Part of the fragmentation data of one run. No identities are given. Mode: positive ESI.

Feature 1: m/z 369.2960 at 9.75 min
strong (>30%): 369.296
medium (5-30%): 106.085 311.292 354.332

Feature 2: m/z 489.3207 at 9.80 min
strong (>30%): 489.320
medium (5-30%): 133.087 177.115 377.214 482.262
weak (<5%): 166.088 210.113 289.160 333.186 481.254

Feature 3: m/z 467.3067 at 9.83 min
strong (>30%): 467.306
medium (5-30%): 133.089 144.077 177.113 377.212 464.364

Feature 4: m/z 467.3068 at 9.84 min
strong (>30%): 467.305
medium (5-30%): 133.085 177.110 333.182 437.235 464.370

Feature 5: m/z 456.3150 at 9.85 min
strong (>30%): 325.310 339.324

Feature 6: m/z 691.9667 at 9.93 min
strong (>30%): 133.085 144.077 166.090 177.112 188.103 333.185 485.342
medium (5-30%): 178.118 210.116 289.161

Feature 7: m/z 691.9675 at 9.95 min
strong (>30%): 133.087 144.077 177.114 188.104 333.186 421.245 691.971

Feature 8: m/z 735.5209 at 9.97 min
strong (>30%): 735.521
weak (<5%): 650.421

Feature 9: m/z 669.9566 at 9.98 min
strong (>30%): 133.086 144.076 166.089 177.110 221.136 333.183 421.237
medium (5-30%): 210.111 377.212 657.365

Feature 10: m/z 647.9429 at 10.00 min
strong (>30%): 133.084 144.075 166.088 177.110 188.103 377.216
medium (5-30%): 333.185 375.202 378.208 421.234

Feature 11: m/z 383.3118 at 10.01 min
strong (>30%): 310.309 368.387 383.311
medium (5-30%): 111.118 311.309 338.378 350.376
weak (<5%): 120.099

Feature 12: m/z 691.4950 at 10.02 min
strong (>30%): 691.494
weak (<5%): 133.086

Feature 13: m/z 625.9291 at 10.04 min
strong (>30%): 133.085 144.075 177.112 188.104 283.262
medium (5-30%): 89.064 166.089 221.137 333.186 334.188

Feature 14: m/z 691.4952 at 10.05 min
strong (>30%): 691.496

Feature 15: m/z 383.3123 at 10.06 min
strong (>30%): 338.376 368.386 383.310
medium (5-30%): 310.309 350.376
weak (<5%): 109.101

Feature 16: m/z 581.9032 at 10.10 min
strong (>30%): 133.087 144.076 177.111 188.105 221.140 283.262 311.287 333.186 377.213 419.221

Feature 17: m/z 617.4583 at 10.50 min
strong (>30%): 617.458
weak (<5%): 133.088

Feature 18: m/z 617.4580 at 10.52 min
strong (>30%): 617.457

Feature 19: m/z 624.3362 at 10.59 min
strong (>30%): 135.044 161.096 291.094 317.148 467.219 624.335
medium (5-30%): 162.097 355.224 468.217

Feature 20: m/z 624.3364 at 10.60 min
strong (>30%): 135.044 161.096 291.096 317.150 467.218 624.334
medium (5-30%): 162.097 329.171 355.216 468.218

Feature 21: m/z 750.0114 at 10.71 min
strong (>30%): 133.085 144.076 166.088 177.111 210.114 385.358
medium (5-30%): 102.067 124.083 188.103 377.212

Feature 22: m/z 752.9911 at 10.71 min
strong (>30%): 752.991
medium (5-30%): 133.087 144.074 166.092 177.110

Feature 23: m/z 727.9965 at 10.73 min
strong (>30%): 133.086 144.075 166.090 177.111 210.114
medium (5-30%): 102.066 134.092 188.103 254.135 421.237

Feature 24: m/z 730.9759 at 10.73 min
strong (>30%): 730.976
medium (5-30%): 133.087 144.076 166.089
weak (<5%): 177.110 188.101 210.120 377.211 421.232 728.996

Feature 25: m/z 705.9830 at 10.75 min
strong (>30%): 133.086 144.074 166.088 177.111 221.137 333.184 377.216
medium (5-30%): 188.100 210.113 232.128

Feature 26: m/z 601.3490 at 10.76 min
strong (>30%): 189.054
medium (5-30%): 135.042 161.059 161.096 190.057 253.156 281.151 321.146 322.148
weak (<5%): 282.156

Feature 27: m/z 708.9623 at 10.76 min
strong (>30%): 708.959
medium (5-30%): 133.087 144.075 166.089 188.101
weak (<5%): 177.112 210.113 265.164 377.208 507.276

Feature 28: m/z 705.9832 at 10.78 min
strong (>30%): 133.085 144.076 166.089 177.113 188.100 333.186 377.214
medium (5-30%): 210.113 221.137 254.142

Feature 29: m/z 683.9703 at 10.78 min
strong (>30%): 133.085 144.077 166.090 177.111 188.101 221.141 377.212
medium (5-30%): 333.187 421.240 471.331

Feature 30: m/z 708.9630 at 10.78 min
strong (>30%): 708.964
medium (5-30%): 133.088 144.076 166.088 177.111
weak (<5%): 188.096 377.213

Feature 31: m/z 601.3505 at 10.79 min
strong (>30%): 135.044 189.054 215.106 256.108 295.095
medium (5-30%): 161.096 216.112 257.113 296.097 321.149

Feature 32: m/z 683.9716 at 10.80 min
strong (>30%): 133.087 144.077 166.088 177.111 221.138 377.214
medium (5-30%): 188.101 333.190 421.237 513.380

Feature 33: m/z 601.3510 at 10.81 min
strong (>30%): 135.043 215.106 256.108 295.096
medium (5-30%): 159.042 161.095 189.054 216.108 257.112 296.103

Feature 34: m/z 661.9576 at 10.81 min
strong (>30%): 133.086 144.076 166.090 177.112 188.102 221.138 377.214 421.239
medium (5-30%): 210.116 333.186

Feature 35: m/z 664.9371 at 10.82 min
strong (>30%): 664.939
medium (5-30%): 133.086 144.077 166.090
weak (<5%): 177.111 188.104 221.139 333.185 377.211 657.358

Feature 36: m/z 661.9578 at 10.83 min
strong (>30%): 133.086 144.076 166.088 177.111 188.102 333.186 421.241 659.473
medium (5-30%): 221.137 377.213

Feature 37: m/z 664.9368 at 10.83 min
strong (>30%): 664.935
medium (5-30%): 133.085 144.073 177.111 188.101 333.188 377.212
weak (<5%): 210.115 421.241 658.367

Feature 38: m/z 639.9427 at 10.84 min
strong (>30%): 133.086 144.077 166.090 177.110 221.137 333.184 377.215 421.240
medium (5-30%): 102.067 210.118

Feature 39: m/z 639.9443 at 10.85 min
strong (>30%): 133.085 144.076 166.088 177.111 188.101 333.189 377.211
medium (5-30%): 221.135 419.225 421.241

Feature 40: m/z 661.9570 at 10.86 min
strong (>30%): 133.086 144.073 166.085 177.109 620.907 657.370 659.471
medium (5-30%): 221.141

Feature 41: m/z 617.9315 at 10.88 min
strong (>30%): 133.086 144.077 166.089 177.112 221.137 333.185 377.212 421.238 615.439
medium (5-30%): 102.065

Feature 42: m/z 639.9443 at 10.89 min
strong (>30%): 133.085 144.075 177.112 210.113 221.139 333.186 377.209 378.213 613.329
medium (5-30%): 97.098

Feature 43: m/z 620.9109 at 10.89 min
strong (>30%): 620.909
medium (5-30%): 133.084 166.089
weak (<5%): 144.078 177.112 221.140 377.209 421.240 569.305 613.345

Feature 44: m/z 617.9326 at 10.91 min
strong (>30%): 133.087 144.077 166.089 177.111 188.103 333.187 377.207 421.238 463.253 615.444

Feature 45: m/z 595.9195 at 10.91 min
strong (>30%): 133.086 144.075 166.089 177.111 188.101 333.188 377.213
medium (5-30%): 210.116 221.140 569.311

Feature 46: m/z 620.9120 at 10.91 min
strong (>30%): 620.911
medium (5-30%): 133.088 144.076 177.112 377.215 569.320
weak (<5%): 178.114 221.142 333.188 421.239

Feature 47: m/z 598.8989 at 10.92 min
strong (>30%): 598.898
medium (5-30%): 177.112
weak (<5%): 133.086 135.047 144.077 166.090 189.055 333.186 377.214 463.244

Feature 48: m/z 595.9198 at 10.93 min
strong (>30%): 133.086 144.077 166.089 177.111 333.189 377.218 421.242
medium (5-30%): 178.114 221.134 463.262

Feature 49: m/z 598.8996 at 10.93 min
strong (>30%): 598.898
medium (5-30%): 133.085 144.075 177.109
weak (<5%): 165.055 166.089 178.114 333.191 377.216 569.310

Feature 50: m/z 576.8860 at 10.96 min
strong (>30%): 576.884
medium (5-30%): 177.110 188.101 333.187 377.218 569.305
weak (<5%): 133.086 166.087 221.139 289.164

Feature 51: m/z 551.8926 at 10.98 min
strong (>30%): 133.085 144.077 177.112 333.188
medium (5-30%): 134.086 166.086 221.138 377.217 421.241 481.256

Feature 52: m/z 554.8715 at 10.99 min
strong (>30%): 554.873
medium (5-30%): 133.083 144.077 166.087 177.111 221.138 283.270 333.189 377.211 525.285

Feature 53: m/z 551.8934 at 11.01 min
strong (>30%): 133.086 144.076 166.089 177.112 333.186
medium (5-30%): 210.112 377.216 421.237 525.294

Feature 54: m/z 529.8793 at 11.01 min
strong (>30%): 133.086 144.075 166.088 177.110 221.136 333.187 377.215 419.220 525.291 527.394

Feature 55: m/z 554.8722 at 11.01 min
strong (>30%): 554.872
medium (5-30%): 144.076 375.200 525.289

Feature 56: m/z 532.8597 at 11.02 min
strong (>30%): 532.859
medium (5-30%): 133.087 144.078 177.111 333.186 377.212 421.236 525.288
weak (<5%): 166.088 215.128

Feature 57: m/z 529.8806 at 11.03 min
strong (>30%): 133.086 144.076 166.087 177.112 421.247 465.265 525.289
medium (5-30%): 377.218 481.257 526.290

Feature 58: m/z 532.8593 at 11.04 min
strong (>30%): 532.859
medium (5-30%): 133.085 144.074 166.088 177.114 188.104 334.178 421.233

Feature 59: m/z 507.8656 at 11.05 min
strong (>30%): 133.085 144.075 177.113 188.106 333.184 377.219 419.233 481.264

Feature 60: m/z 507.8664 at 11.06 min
strong (>30%): 133.085 144.079 166.091 177.111 221.137 333.186

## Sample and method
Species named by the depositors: Homo sapiens
Acquired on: maXis
Health: no asthma
Material: child mattress dust
Data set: Mattress Dust
